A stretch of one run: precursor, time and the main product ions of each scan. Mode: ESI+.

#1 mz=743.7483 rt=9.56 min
333.1085  4.2
335.0272  4.6
365.0684  4.6
393.0651  4.5
394.1465  4.2
395.0762  15.4
483.1473  4.9
499.1644  4.2
510.0811  5.6
511.1670  4.5
513.0919  6.6
514.2358  4.2
521.0579  4.8
534.1569  4.6
535.1497  5.8
536.3210  5.3
539.2607  29.4
540.1842  9.2
541.2438  9.2
551.1451  13.9
552.1974  6.5
553.1567  6.3
555.2509  6.9
565.2135  8.0
567.1921  9.2
569.1866  54.6
570.1522  17.6
581.0823  6.6
620.3227  7.1
621.1996  4.6
683.2542  10.8
684.4396  5.9
713.3272  100.0
714.3512  39.1
715.2731  5.7
725.3224  8.6

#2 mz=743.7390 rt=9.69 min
393.1072  9.5
394.1053  10.2
395.1044  10.9
435.2443  18.3
436.3589  6.7
483.1870  8.6
509.1961  15.4
513.2220  11.9
525.2051  7.0
539.1862  36.6
540.1810  14.9
541.1293  13.6
553.1614  6.8
565.1841  10.4
567.1942  10.7
569.1921  51.4
570.2159  14.4
571.3282  8.8
581.1859  7.9
601.4768  10.3
620.2470  9.5
621.2286  6.7
675.3536  49.0
676.3156  13.8
677.3383  34.1
683.2742  12.7
684.3265  7.6
695.3497  9.3
696.2410  6.7
711.3588  8.5
713.3032  100.0
714.3878  57.7
715.3329  9.6
723.3833  9.7
725.2946  13.4
726.3906  7.9

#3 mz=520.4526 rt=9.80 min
184.0531  29.7
185.0290  4.2
502.3049  100.0
503.3004  22.0
504.2314  6.7

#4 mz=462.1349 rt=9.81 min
175.1364  12.1
255.1626  23.5
256.1182  5.1
287.0988  3.1
304.0903  4.1
305.1245  73.2
306.1190  12.8
307.0947  4.8
332.2553  10.9
333.1714  3.3
342.2041  54.0
343.1990  11.0
360.1707  78.2
361.1900  14.3
384.1619  16.2
402.1804  13.9
408.1427  7.1
414.1908  20.6
415.2024  5.2
426.2257  21.3
427.2463  9.0
434.2434  4.7
444.1801  100.0
445.2513  22.4

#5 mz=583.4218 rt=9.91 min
523.0497  9.4
524.0240  4.5
541.0443  100.0
542.0547  32.6
543.0411  6.3
550.0372  4.1
565.0487  47.8
566.0349  19.3
567.0822  3.5

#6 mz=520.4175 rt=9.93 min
177.0476  10.4
184.0319  47.8
273.1155  4.1
283.6914  3.9
296.9910  4.3
349.8344  3.6
366.2505  3.7
374.0393  5.9
392.8972  3.7
407.0619  5.0
416.3481  8.7
430.2325  3.5
432.2075  24.9
433.2300  5.0
448.2131  4.9
448.3973  5.6
454.5516  3.6
457.3676  5.3
459.2055  8.4
460.2497  7.2
461.2979  7.3
462.2094  5.2
474.4026  3.9
476.5017  5.8
478.1190  4.3
480.0351  3.4
484.2359  13.4
485.2635  4.8
487.1910  11.4
489.0961  6.3
492.2031  4.4
498.1250  3.4
501.2393  17.0
502.2665  100.0
503.2779  39.7
504.2959  7.4

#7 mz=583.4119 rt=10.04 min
349.1522  4.0
375.1888  3.3
376.1966  4.8
377.1518  4.4
522.9910  6.5
524.0573  3.1
537.0004  3.2
541.0393  100.0
542.0488  37.1
543.1221  6.2
550.9885  9.4
553.1176  3.1
555.1413  3.1
565.0237  64.0
566.0249  25.3
567.0616  7.1

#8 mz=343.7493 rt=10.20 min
142.0483  8.3
156.0951  4.6
164.1154  3.8
170.0308  4.7
185.0599  3.8
186.1999  100.0
187.1150  9.0
189.9908  5.1
201.9327  5.2
202.1956  6.8
213.1306  19.3
224.1471  5.5
232.0526  3.4
235.0657  9.9
237.1156  3.4
240.2062  4.8
248.0146  4.3
264.0532  3.0
272.1019  7.3
274.2195  3.5
281.1544  6.6
283.1486  10.8
284.2637  12.0
286.0629  13.0
287.1408  6.5
288.1262  29.7
289.2790  5.9
297.0702  5.1
300.1294  31.0
301.1773  3.3
311.9970  5.7
324.2035  20.0
325.0623  7.4
325.2437  4.1
326.3655  8.6
327.1359  3.1

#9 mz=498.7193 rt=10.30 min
236.1323  11.5
457.1198  4.5
480.3479  100.0
481.3528  32.2
482.3680  5.3

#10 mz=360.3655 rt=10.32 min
130.0593  3.6
170.1016  4.2
175.1261  17.2
177.1642  8.5
186.0631  6.2
205.1563  3.8
332.2032  31.7
333.2007  7.1
342.1748  100.0
343.1646  26.4

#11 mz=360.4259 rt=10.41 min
156.0498  4.1
170.0631  5.3
175.1453  20.7
177.1914  8.1
186.0613  6.6
205.0796  3.5
332.1925  42.1
333.2337  4.8
342.1516  100.0
343.1833  23.8

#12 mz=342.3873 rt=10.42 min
130.0486  8.2
142.0498  7.0
156.1373  8.6
157.0339  7.5
170.0343  8.9
173.0869  11.3
187.1265  7.2
198.0302  4.9
199.1086  5.2
201.0642  7.0
211.1200  7.8
213.1133  33.4
224.0688  6.9
237.1474  7.7
239.1149  5.9
246.0766  13.2
248.1319  6.9
255.1715  8.6
256.1122  4.9
261.9925  6.3
268.0604  5.0
272.0715  11.6
274.0833  13.6
279.1484  6.7
281.1214  7.6
283.0921  15.4
286.1052  27.4
288.1331  100.0
289.1785  20.2
296.1671  6.5
300.1289  90.5
301.1523  14.4
312.1317  8.9
314.1379  8.1
324.1984  15.0
325.1250  7.0

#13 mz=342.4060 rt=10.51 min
128.0062  7.0
130.0564  6.8
145.0940  5.8
156.0229  8.5
159.1300  5.6
170.0782  10.2
171.0697  5.7
173.1586  7.5
186.2324  4.8
187.1547  10.0
211.1401  5.1
213.1516  23.3
214.1439  5.2
220.0753  4.9
224.0702  8.0
225.1021  6.5
227.1654  6.8
234.1517  5.0
246.0700  14.9
248.1553  5.5
255.1028  10.6
262.1288  5.2
263.1727  5.7
272.0374  6.7
274.1534  7.0
281.1473  5.2
283.1039  26.5
286.1168  25.1
288.0948  100.0
289.1433  13.7
300.1075  73.4
301.1094  11.4
307.1378  6.7
312.1363  16.3
314.1075  5.6
325.0749  8.1

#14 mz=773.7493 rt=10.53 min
384.1711  4.3
386.1279  5.3
412.1020  3.8
413.1110  11.6
414.1061  12.2
415.1177  6.8
416.1008  16.7
539.1311  6.0
579.0525  4.0
596.1267  4.5
597.1066  5.0
598.1379  8.1
599.0990  4.7
609.1193  30.8
610.1136  20.4
611.2090  5.3
687.2311  4.5
706.3276  4.6
712.3126  4.0
713.2686  15.9
714.2941  7.1
715.2894  4.6
717.3276  3.5
724.2367  8.5
725.2535  8.1
726.2705  3.7
741.2684  5.3
742.2784  100.0
743.2675  66.8
744.2228  16.9
745.2924  8.8
753.4561  3.5
754.2617  5.8
755.2852  13.5
757.2731  4.4
758.2211  4.3

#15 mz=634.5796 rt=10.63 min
218.0760  8.8
236.0964  4.0
308.1047  37.3
309.0596  5.2
322.1211  3.5
326.1038  3.6
336.1436  75.0
337.1166  14.7
354.1432  7.8
421.2179  42.9
422.1550  6.9
449.2452  18.7
521.2593  100.0
522.2134  20.3
549.2466  64.9
550.2365  12.2
617.2932  3.2

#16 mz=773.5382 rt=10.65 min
413.1257  14.3
414.1322  11.8
415.0931  7.8
416.1971  5.5
580.1078  6.1
592.1160  4.4
596.1523  6.5
597.0880  4.8
598.1420  6.8
599.1504  4.2
609.1228  51.4
610.1038  33.4
611.0976  11.4
612.2273  4.3
624.1152  4.0
648.2350  4.0
685.3943  3.5
687.3521  6.6
712.1902  4.8
713.2664  11.2
714.3035  8.2
724.1924  9.0
725.2185  9.7
726.3390  6.4
729.2075  3.9
741.2258  7.1
741.8387  4.9
742.2726  100.0
743.2622  62.4
744.2014  12.6
753.1772  5.5
754.2944  19.1
755.2463  7.9
756.3517  7.1
757.1824  6.6
771.4733  12.0

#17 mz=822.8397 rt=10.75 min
266.0527  8.2
267.0478  4.7
284.0558  3.2
300.0442  3.6
384.1747  70.5
385.1454  22.4
400.1602  34.3
401.1450  8.3
402.1722  9.2
545.2234  24.6
546.1311  5.9
561.1871  33.8
562.1454  8.1
645.2755  51.9
646.2669  14.6
647.2595  3.1
661.2496  100.0
662.2416  32.4
663.3132  8.5
764.2891  5.5

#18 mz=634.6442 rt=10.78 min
247.1644  3.5
291.2489  5.0
299.1638  3.9
308.0588  6.5
335.2331  10.5
336.1326  15.3
421.2245  10.9
422.3156  3.4
449.1772  4.3
491.1991  3.2
521.2214  14.6
549.2705  9.6
573.2720  3.2
616.3585  3.6
617.3157  100.0
618.2971  14.4

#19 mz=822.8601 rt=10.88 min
282.1168  3.3
384.1414  19.4
385.1778  5.1
400.1281  10.4
402.1717  6.8
545.2380  3.8
561.1570  7.9
563.1716  8.1
645.2881  14.3
646.2055  3.1
661.2674  25.1
662.2922  5.8
663.2568  100.0
743.4700  8.2
764.2997  7.6

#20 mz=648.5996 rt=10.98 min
218.1328  9.0
222.1184  3.6
250.0394  8.2
322.1547  38.3
323.2509  4.8
336.1584  64.7
337.0934  10.7
340.1514  4.4
350.2005  3.4
351.2357  3.6
354.1907  5.8
363.1747  5.2
435.2315  52.6
436.2398  12.6
437.2487  3.5
449.2244  16.2
450.2030  3.9
453.1689  3.1
463.1996  51.1
464.2230  13.4
535.2391  100.0
536.2253  22.9
549.2571  42.3
550.2812  9.5
563.2780  3.3
576.3192  3.9
603.2266  3.4
620.3664  6.1
629.3088  3.4

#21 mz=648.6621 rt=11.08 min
218.1095  6.2
222.1578  3.4
232.0977  5.5
308.1129  8.3
322.1121  26.5
323.1273  4.2
336.1361  29.9
337.1061  6.7
340.1702  3.6
350.1718  41.1
351.1384  8.5
354.1739  7.0
368.1505  5.9
421.1681  10.4
435.2485  28.3
436.2046  11.4
449.1919  6.9
453.1694  3.0
463.2247  27.9
464.2375  5.9
535.2659  100.0
536.2736  24.6
537.2540  8.1
549.2721  8.6
563.2665  43.7
564.2478  9.8
640.3598  6.1
641.3306  3.6

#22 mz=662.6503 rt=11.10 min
218.0918  10.9
336.1510  98.0
337.1648  19.4
338.1594  3.5
354.1536  8.8
449.2301  37.4
450.2479  9.5
549.2496  100.0
550.2184  25.2
551.2405  4.6

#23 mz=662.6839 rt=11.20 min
218.0928  14.8
236.0880  4.9
336.1586  96.1
337.2012  10.7
354.1725  10.6
449.2376  36.1
450.2185  3.8
467.2731  3.7
549.2788  100.0
550.2333  19.3
551.2644  3.2

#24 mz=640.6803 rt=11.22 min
186.0940  7.2
196.1205  100.0
197.1064  12.7
214.0772  39.6
215.1313  7.0
427.2605  23.2
428.3192  5.3
445.1943  3.1
527.2795  33.6
528.2181  10.7
612.2551  21.6
613.3220  6.1

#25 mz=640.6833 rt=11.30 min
186.1134  8.3
196.1414  100.0
197.1156  11.4
214.1069  49.0
215.1823  4.5
314.1943  3.3
399.2148  4.2
427.2528  32.8
428.3306  5.4
445.2144  4.9
527.2773  41.4
528.2516  11.6
612.3229  12.4
613.2441  3.7

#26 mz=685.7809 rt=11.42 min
196.1254  12.8
214.1600  5.7
427.3109  3.6
527.2352  3.6
612.4182  3.4
640.3314  100.0
641.3060  33.4
642.3555  4.3

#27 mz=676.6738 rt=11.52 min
218.0756  7.5
232.1095  5.7
236.0663  3.3
336.1477  33.5
337.1165  4.7
350.1447  65.0
351.2090  15.4
354.0884  3.9
368.1693  4.7
449.2219  12.7
463.1958  19.3
464.2451  7.3
563.2855  100.0
564.2446  21.9
565.3372  3.1

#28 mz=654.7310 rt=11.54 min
186.1361  12.6
196.1290  100.0
197.1111  5.0
200.1458  4.6
210.1142  62.9
211.1188  10.1
214.0919  48.3
215.1270  5.0
228.1262  37.2
229.1353  3.4
328.1553  9.2
427.2122  10.9
428.2511  4.4
441.2475  28.1
442.2780  3.8
459.0787  4.1
541.2666  58.7
542.2295  23.3
543.2608  3.7
626.3080  25.9
627.4113  5.6

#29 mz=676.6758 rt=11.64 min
218.0565  7.5
232.0559  5.8
336.1389  34.7
337.1429  3.9
350.1411  60.3
351.1390  14.6
364.0809  3.8
368.1310  5.1
449.2152  14.2
463.2436  18.3
464.2157  4.6
477.1437  7.3
563.2616  100.0
564.2562  25.0
577.3163  3.8

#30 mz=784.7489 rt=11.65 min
234.0347  11.8
244.0829  46.5
245.0821  12.5
262.0831  100.0
263.1220  13.3
280.1537  4.1
362.1456  16.9
441.3052  8.3
494.9637  4.7
523.2235  29.0
524.2738  7.0
540.4058  4.7
541.2253  14.1
542.2443  3.3
623.1346  9.7
624.2722  3.5
656.2963  6.8
756.2680  5.7
766.2592  3.4

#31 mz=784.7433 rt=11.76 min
234.1197  12.7
244.0855  39.1
245.0851  10.2
262.0667  100.0
263.0997  11.8
280.1552  4.7
362.1674  17.4
441.1681  4.5
495.2876  6.7
523.2164  22.1
524.2211  3.9
540.7698  4.4
541.1724  14.5
623.2828  10.8
756.3268  6.3
757.3846  3.1

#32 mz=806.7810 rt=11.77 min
266.1055  15.6
284.1787  6.1
384.1649  96.5
385.1813  21.4
402.1778  5.9
545.2264  43.3
546.1917  9.7
645.2614  100.0
646.2487  29.1
647.2518  7.3

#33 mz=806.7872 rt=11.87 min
266.0995  11.3
267.0937  3.4
284.1337  5.1
384.1448  84.4
385.1377  18.6
386.1975  3.9
402.1485  6.2
545.2003  33.6
546.1684  9.6
645.2661  100.0
646.2349  31.7
647.2756  5.9

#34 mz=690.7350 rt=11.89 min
218.1083  4.6
232.1511  14.9
336.1215  3.5
350.1732  78.6
351.1691  13.1
364.2050  38.8
365.1878  10.1
368.2320  6.6
382.1952  3.3
463.2589  23.6
464.2628  4.8
477.2951  10.4
478.3138  3.4
563.3002  4.9
577.2987  100.0
578.2614  27.7
579.2034  3.6

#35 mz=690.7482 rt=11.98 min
218.0690  3.0
232.0943  10.0
350.1614  59.2
351.1884  13.1
364.1656  40.0
365.1296  6.6
368.1503  3.3
463.2534  25.3
464.3053  4.5
477.2047  9.6
577.2595  100.0
578.2451  18.8
579.2642  3.9

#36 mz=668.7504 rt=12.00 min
196.0966  32.2
197.1931  3.8
210.1438  100.0
211.1991  18.6
214.1153  23.7
215.0530  3.8
228.1012  48.2
328.0259  3.5
413.2176  4.6
441.2175  21.6
442.2976  5.7
454.2796  3.3
455.2231  10.3
456.2137  3.5
555.2690  50.6
556.3157  12.8
640.2767  16.9

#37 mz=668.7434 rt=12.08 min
196.1283  39.7
197.1185  6.8
200.1101  4.9
210.1261  100.0
211.1311  20.0
214.1336  21.9
228.1359  51.1
229.0808  4.6
328.1579  3.3
342.2162  3.6
441.2540  25.6
442.2431  8.5
455.2933  13.3
456.2307  4.6
473.1955  3.6
555.2918  44.7
555.9789  3.3
556.2449  9.4
640.3561  26.3
641.3202  4.9

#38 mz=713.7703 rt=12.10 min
210.1288  13.9
228.1245  4.7
555.2487  3.2
668.3658  100.0
669.3231  29.3
670.3127  3.6

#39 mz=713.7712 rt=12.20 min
210.1363  12.3
214.1069  3.7
228.1010  4.5
441.2265  5.2
555.3212  3.3
668.3514  100.0
669.3598  27.5
670.3475  4.7

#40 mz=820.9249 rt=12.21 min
266.0441  6.0
280.0967  8.1
384.1578  27.1
385.1595  6.9
398.1780  49.8
399.1383  17.7
400.1652  4.2
402.1861  4.0
416.0851  3.4
545.2712  10.1
546.4252  3.9
559.2198  22.6
560.2344  6.9
659.2764  100.0
660.2607  40.4
661.2159  13.8

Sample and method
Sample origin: Fungi
Mass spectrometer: amaZon X
Preparation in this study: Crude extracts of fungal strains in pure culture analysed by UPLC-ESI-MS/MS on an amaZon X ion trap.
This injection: method: UPLC-ESI-MS/MS, amaZon X; setting: root endosphere isolate; material: crude extract of pure fungal culture
Data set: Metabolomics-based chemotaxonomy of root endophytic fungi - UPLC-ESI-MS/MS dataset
